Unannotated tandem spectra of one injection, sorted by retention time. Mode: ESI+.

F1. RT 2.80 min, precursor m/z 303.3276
137.057=1.000;150.100=0.548;154.048=0.559;202.080=0.656;223.939=0.796;226.086=0.591;238.086=0.634;246.145=0.581;301.122=0.850;301.155=0.581

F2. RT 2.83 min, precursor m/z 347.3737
131.080=0.700;173.009=0.590;197.080=0.660;205.097=1.000;209.136=0.710;245.845=0.720;279.092=0.570;303.088=0.740;329.073=0.980;331.154=0.600

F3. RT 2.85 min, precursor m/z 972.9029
232.070=0.108;380.260=0.094;405.093=0.102;456.184=0.104;489.204=0.119;504.246=0.117;885.986=0.108;890.419=0.115;908.416=1.000;909.424=0.592

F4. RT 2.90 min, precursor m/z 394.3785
187.027=0.719;216.887=0.744;288.190=0.695;312.155=0.695;313.166=0.707;349.154=0.719;353.166=1.000;376.241=0.707;377.147=0.707;377.174=0.939

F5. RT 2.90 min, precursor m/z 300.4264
115.015=0.651;146.002=0.615;168.085=0.651;223.947=1.000;225.115=0.952;245.054=0.735;252.129=0.759;271.044=0.615;276.198=0.627;284.093=0.663

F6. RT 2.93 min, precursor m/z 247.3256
140.020=0.279;155.107=0.256;156.854=0.242;165.060=0.233;185.081=0.237;189.123=0.228;223.201=0.265;229.197=0.311;237.207=0.507;245.205=1.000

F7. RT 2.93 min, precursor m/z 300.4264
66.021=0.827;140.138=0.876;162.055=0.704;176.111=0.716;221.109=0.803;234.045=0.741;237.963=1.000;258.960=0.815;263.738=0.765;298.114=0.803

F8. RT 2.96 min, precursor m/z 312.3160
115.041=0.610;121.109=0.792;153.071=0.610;183.135=0.659;217.098=0.597;234.145=1.000;250.144=0.781;263.123=0.597;266.153=0.585;294.094=0.622

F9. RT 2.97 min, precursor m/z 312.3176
120.091=0.714;137.097=0.675;153.072=1.000;154.945=0.870;202.160=0.675;204.077=0.702;214.036=0.883;226.179=0.675;256.102=0.961;280.207=0.714

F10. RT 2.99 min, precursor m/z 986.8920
150.090=0.721;215.116=0.780;243.112=1.000;264.042=0.371;420.191=0.682;421.193=0.319;966.385=0.984;967.387=0.573;968.383=0.741;969.386=0.330

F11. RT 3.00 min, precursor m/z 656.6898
130.085=0.183;270.181=0.185;293.147=0.178;366.199=0.228;431.264=1.000;432.266=0.265;561.322=0.241;562.320=0.197;591.829=0.222;592.325=0.216

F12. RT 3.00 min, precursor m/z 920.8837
150.091=0.878;218.084=0.978;243.108=0.944;420.198=0.622;473.246=0.678;494.730=0.633;503.674=0.633;512.195=0.645;517.259=0.611;789.984=1.000

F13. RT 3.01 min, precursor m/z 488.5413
170.099=0.644;215.113=0.892;231.081=0.605;349.161=0.597;381.160=0.992;463.715=0.915;464.214=0.605;469.705=0.822;483.692=1.000;486.706=0.814

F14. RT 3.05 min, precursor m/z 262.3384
124.119=0.286;168.082=0.280;183.135=1.000;186.954=0.357;191.999=0.374;231.238=0.308;232.182=0.346;245.206=0.297;252.077=0.313;253.199=0.720

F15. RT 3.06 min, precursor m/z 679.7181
107.054=0.340;233.157=0.335;396.204=0.367;399.657=0.314;511.679=0.435;512.669=1.000;621.661=0.367;634.331=0.351;676.711=0.356;677.394=0.330

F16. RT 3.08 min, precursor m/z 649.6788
130.086=0.413;134.097=0.178;158.093=0.152;171.146=0.175;219.112=0.266;294.148=0.152;318.180=0.150;417.249=1.000;418.249=0.291;628.297=0.158

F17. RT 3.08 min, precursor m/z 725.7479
316.119=0.429;350.197=0.535;368.167=0.479;381.122=0.437;466.325=0.563;483.257=0.683;493.246=0.514;512.172=1.000;625.335=0.697;626.342=0.472

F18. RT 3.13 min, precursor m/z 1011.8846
880.390=0.154;942.381=0.187;943.385=0.247;944.382=0.720;945.383=0.367;946.384=0.185;1007.380=0.302;1008.377=1.000;1009.379=0.520;1010.382=0.172

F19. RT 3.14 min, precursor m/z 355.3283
239.094=0.483;244.076=0.467;276.148=0.617;311.164=1.000;321.101=0.542;327.157=0.600;330.165=0.508;338.154=0.584;353.227=0.475;353.652=0.475

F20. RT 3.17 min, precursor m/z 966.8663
150.089=0.794;215.117=0.733;225.120=0.986;243.111=1.000;420.193=0.963;421.189=0.304;476.284=0.277;836.458=0.373;950.462=0.315;964.537=0.547

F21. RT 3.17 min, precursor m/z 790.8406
143.080=0.218;225.126=0.175;243.132=0.135;343.183=1.000;344.186=0.273;456.268=0.225;527.307=0.182;660.359=0.217;674.379=0.402;675.377=0.316

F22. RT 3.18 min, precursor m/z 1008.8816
509.246=0.119;660.295=0.124;880.387=0.283;942.376=0.461;943.385=0.524;944.376=0.296;945.381=0.173;1005.547=0.107;1006.367=1.000;1007.377=0.549

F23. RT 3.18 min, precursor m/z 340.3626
111.030=0.411;120.087=0.457;124.073=0.636;131.081=0.419;165.106=0.434;280.094=0.473;300.118=1.000;301.126=0.450;336.258=0.511;338.191=0.651

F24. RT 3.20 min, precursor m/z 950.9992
134.094=0.291;180.100=0.370;225.122=1.000;243.111=0.260;301.119=0.381;404.195=0.230;414.201=0.161;688.396=0.138;934.476=0.350;935.478=0.228

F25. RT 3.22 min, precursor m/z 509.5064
278.124=0.642;287.132=1.000;344.162=0.309;362.154=0.355;464.234=0.300;464.742=0.261;473.281=0.238;499.276=0.453;500.286=0.218;500.742=0.248

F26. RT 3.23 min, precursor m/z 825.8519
326.247=1.000;367.117=0.379;413.199=0.462;450.258=0.379;498.260=0.731;567.297=0.662;672.107=0.441;675.376=0.372;727.326=0.510;823.317=0.441

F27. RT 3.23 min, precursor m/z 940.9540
134.096=0.162;215.112=0.192;749.384=0.177;778.409=0.149;876.487=1.000;877.493=0.377;878.497=0.294;879.504=0.147;920.455=0.195;937.453=0.177

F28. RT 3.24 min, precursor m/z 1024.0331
192.100=0.099;435.215=0.101;488.240=0.110;683.851=0.104;959.518=1.000;960.524=0.545;961.533=0.170;962.543=0.127;1008.391=0.115;1022.374=0.186

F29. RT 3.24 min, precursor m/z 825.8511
213.159=0.201;286.147=0.267;326.239=0.702;327.250=0.324;380.130=0.211;421.204=0.211;498.261=1.000;499.267=0.258;527.691=0.231;725.424=0.251

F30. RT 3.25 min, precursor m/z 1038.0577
285.087=0.168;399.135=0.171;606.313=0.183;733.361=0.183;891.476=0.171;926.437=0.177;973.536=1.000;974.540=0.707;975.544=0.232;976.542=0.209

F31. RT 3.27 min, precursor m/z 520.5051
156.142=0.793;184.130=0.554;258.146=0.860;259.155=0.612;274.132=0.529;331.168=0.546;374.161=0.686;411.194=0.579;488.245=1.000;510.768=0.529

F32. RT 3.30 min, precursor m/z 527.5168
134.092=0.959;258.141=1.000;262.136=0.428;279.119=0.387;346.159=0.366;474.727=0.335;495.248=0.345;496.255=0.366;506.709=0.758;518.250=0.381

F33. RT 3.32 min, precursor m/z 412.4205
181.103=0.899;239.175=0.624;256.097=0.606;304.173=0.596;319.268=0.559;322.188=1.000;340.236=0.569;343.180=0.606;366.153=0.661;394.200=0.807

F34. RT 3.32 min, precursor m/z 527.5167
134.096=0.723;236.148=0.512;258.147=0.770;292.127=0.676;346.157=0.606;375.161=0.835;404.188=0.406;495.253=1.000;496.255=0.441;506.713=0.929

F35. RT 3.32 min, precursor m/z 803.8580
225.124=0.226;243.133=0.176;343.186=0.977;344.189=0.290;357.200=0.325;456.264=0.181;674.376=1.000;675.382=0.343;676.396=0.186;688.400=0.186

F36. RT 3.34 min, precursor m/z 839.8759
384.182=0.881;413.688=0.585;498.268=0.564;528.277=0.604;540.193=0.614;717.264=0.673;721.381=1.000;767.100=0.624;775.433=0.634;815.607=0.614

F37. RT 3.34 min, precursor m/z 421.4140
235.105=0.316;250.109=0.538;300.154=0.330;321.149=0.396;353.175=1.000;353.666=0.274;354.157=0.302;355.164=0.453;362.168=0.594;369.171=0.358

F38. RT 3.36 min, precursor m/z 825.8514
247.108=0.211;450.256=0.254;483.254=0.464;484.255=0.284;636.336=0.208;668.365=0.411;707.374=1.000;708.376=0.292;725.384=0.581;726.380=0.216

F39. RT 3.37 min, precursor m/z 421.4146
212.084=0.304;221.144=0.313;259.122=0.435;273.117=0.290;312.145=0.351;318.131=0.556;321.154=0.449;353.166=0.500;354.175=0.332;362.170=1.000

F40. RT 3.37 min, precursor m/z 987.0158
225.117=0.944;314.172=0.659;332.213=0.591;357.151=0.682;362.158=0.602;460.183=0.682;464.216=1.000;707.383=0.819;924.478=0.887;985.486=0.887

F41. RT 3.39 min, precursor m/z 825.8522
200.166=0.240;357.197=0.266;370.175=0.370;483.253=0.347;495.259=0.234;668.363=0.442;701.423=0.431;707.371=1.000;708.375=0.769;709.377=0.243

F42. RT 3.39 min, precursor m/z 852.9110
217.118=0.826;272.132=0.811;376.219=0.797;477.306=1.000;495.251=0.753;511.180=0.768;515.214=0.753;559.380=0.753;620.282=0.739;807.998=0.826

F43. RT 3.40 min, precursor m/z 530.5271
134.094=0.187;156.138=0.097;258.147=0.184;335.668=0.098;495.253=0.154;495.756=0.117;527.250=0.979;527.754=1.000;528.252=0.467;528.754=0.161

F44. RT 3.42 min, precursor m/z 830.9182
115.084=0.234;134.095=0.373;200.163=0.301;291.170=0.239;370.231=0.443;540.333=0.184;688.393=0.178;701.423=1.000;702.425=0.401;827.442=0.369

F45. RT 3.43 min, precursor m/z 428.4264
134.096=0.613;259.142=0.479;348.677=0.465;362.206=0.704;362.723=0.493;369.179=0.704;369.676=0.922;371.195=0.655;393.191=0.458;426.738=1.000

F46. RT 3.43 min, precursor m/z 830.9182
143.083=0.212;200.162=0.575;291.168=0.579;292.168=0.212;313.184=0.376;370.234=0.976;483.317=0.212;701.428=1.000;702.425=0.531;827.449=0.327

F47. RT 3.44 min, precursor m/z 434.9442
205.067=0.670;279.145=0.729;321.149=0.988;321.661=0.635;326.148=1.000;335.166=0.694;377.688=0.882;378.198=0.870;392.733=0.635;394.700=0.635

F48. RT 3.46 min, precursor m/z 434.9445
250.113=0.577;259.117=0.737;322.654=0.463;326.147=0.543;335.154=0.651;346.204=0.440;357.162=0.417;369.185=0.372;377.689=1.000;432.250=0.417

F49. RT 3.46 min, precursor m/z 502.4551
134.091=1.000;156.134=0.740;176.034=0.831;180.102=0.688;181.139=0.676;184.127=0.688;250.110=0.870;272.031=0.688;301.175=0.663;500.362=0.910

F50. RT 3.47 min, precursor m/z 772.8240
369.113=0.965;537.205=0.860;543.270=0.983;659.859=0.965;665.283=0.947;710.719=0.877;715.304=0.983;741.287=1.000;745.427=0.895;769.492=0.895

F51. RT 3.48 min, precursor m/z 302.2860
161.104=0.572;162.972=1.000;175.077=0.605;193.103=0.582;196.098=0.561;210.014=0.671;226.018=0.561;234.081=0.572;274.115=0.572;277.035=0.637

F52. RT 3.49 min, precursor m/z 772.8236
240.166=0.413;446.218=0.450;449.279=0.459;491.225=0.468;543.265=0.450;638.693=0.413;669.375=0.505;745.421=1.000;746.421=0.441;754.419=0.872

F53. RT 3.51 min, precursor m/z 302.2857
154.048=0.893;164.052=0.964;225.112=0.964;228.086=0.964;239.113=1.000;239.189=0.982;258.144=0.982;261.109=0.982;273.013=0.947;278.199=0.929

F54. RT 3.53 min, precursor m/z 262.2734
95.089=0.581;163.990=0.484;178.120=0.669;179.123=0.492;184.023=0.645;200.060=0.540;234.146=0.540;234.276=0.492;259.128=0.597;260.233=1.000

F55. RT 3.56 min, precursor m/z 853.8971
132.088=0.857;206.077=0.964;446.267=0.857;450.220=0.875;481.091=1.000;535.311=1.000;663.309=0.964;735.404=0.929;753.281=0.947;815.789=0.875

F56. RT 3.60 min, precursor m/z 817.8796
134.096=0.194;159.138=0.110;243.130=0.109;291.167=0.491;357.200=0.428;358.208=0.093;422.173=0.081;688.388=1.000;689.394=0.266;690.403=0.081

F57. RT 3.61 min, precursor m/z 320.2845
122.103=0.088;162.972=1.000;163.975=0.122;164.964=0.112;180.982=0.357;210.081=0.109;240.984=0.617;242.981=0.137;258.994=0.180;262.140=0.175

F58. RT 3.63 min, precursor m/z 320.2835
162.971=1.000;163.993=0.065;164.969=0.088;180.984=0.151;240.987=0.398;242.982=0.086;245.074=0.137;268.120=0.106;280.154=0.139;297.101=0.066

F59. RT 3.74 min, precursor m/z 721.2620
134.096=0.139;146.115=0.146;219.109=0.148;240.157=1.000;241.161=0.397;557.333=0.437;558.336=0.316;559.338=0.144;604.286=0.134;645.362=0.144

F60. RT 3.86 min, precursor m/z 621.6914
154.115=0.820;308.946=0.787;331.148=0.836;359.249=0.852;376.652=0.934;391.705=1.000;418.166=0.803;477.263=0.803;491.574=0.852;573.249=0.836

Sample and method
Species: Cyanobacteria
Instrument: maXis
Preparation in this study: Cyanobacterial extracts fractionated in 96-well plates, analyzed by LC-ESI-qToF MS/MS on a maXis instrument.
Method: LC-ESI-qToF MS/MS, maXis
Project: Cyanobacteria
